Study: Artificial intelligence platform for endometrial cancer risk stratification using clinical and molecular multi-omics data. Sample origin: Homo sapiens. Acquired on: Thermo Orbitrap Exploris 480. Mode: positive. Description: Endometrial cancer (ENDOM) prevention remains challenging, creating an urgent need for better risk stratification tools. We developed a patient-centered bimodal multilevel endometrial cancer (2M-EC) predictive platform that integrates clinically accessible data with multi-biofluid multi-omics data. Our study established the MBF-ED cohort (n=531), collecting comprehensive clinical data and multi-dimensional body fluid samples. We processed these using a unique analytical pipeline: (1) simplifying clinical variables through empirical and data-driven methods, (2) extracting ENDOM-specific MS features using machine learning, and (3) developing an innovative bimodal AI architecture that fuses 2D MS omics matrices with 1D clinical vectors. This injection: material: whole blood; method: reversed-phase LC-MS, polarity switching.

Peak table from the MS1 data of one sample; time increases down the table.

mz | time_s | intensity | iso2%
417.336 | 568 | 8.6e5 | -
511.415 | 568 | 8.3e5 | -
343.262 | 568 | 8.1e5 | -
518.321 | 568 | 7.5e5 | -
613.444 | 568 | 7.3e5 | -
754.536 | 568 | 7.1e5 | -
293.211 | 568 | 6.9e5 | -
413.341 | 568 | 6.9e5 | -
533.381 | 568 | 6.4e5 | -
796.546 | 568 | 6.0e5 | -
275.269 | 568 | 5.9e5 | -
510.355 | 568 | 5.6e5 | -
812.542 | 568 | 5.4e5 | -
120.129 | 568 | 5.2e5 | -
445.367 | 568 | 4.2e5 | -
401.341 | 569 | 6.0e6 | -
310.310 | 569 | 5.0e6 | -
505.425 | 569 | 4.8e6 | -
391.357 | 569 | 4.6e6 | -
820.621 | 569 | 3.9e6 | 19
537.413 | 569 | 2.2e6 | -
102.124 | 569 | 2.0e6 | -
117.102 | 569 | 1.9e6 | -
807.570 | 569 | 1.8e6 | -
729.590 | 569 | 1.8e6 | -
429.372 | 569 | 1.7e6 | -
88.290 | 569 | 1.7e6 | -
502.397 | 569 | 1.7e6 | -
587.428 | 569 | 1.6e6 | -
498.345 | 569 | 1.5e6 | -
597.449 | 569 | 1.4e6 | -
818.603 | 569 | 1.4e6 | -
816.624 | 569 | 1.2e6 | -
599.465 | 569 | 1.2e6 | -
417.373 | 569 | 1.0e6 | -
399.326 | 569 | 1.0e6 | -
734.561 | 569 | 9.9e5 | -
88.401 | 569 | 9.8e5 | -
814.630 | 569 | 9.5e5 | -
604.433 | 569 | 8.6e5 | -
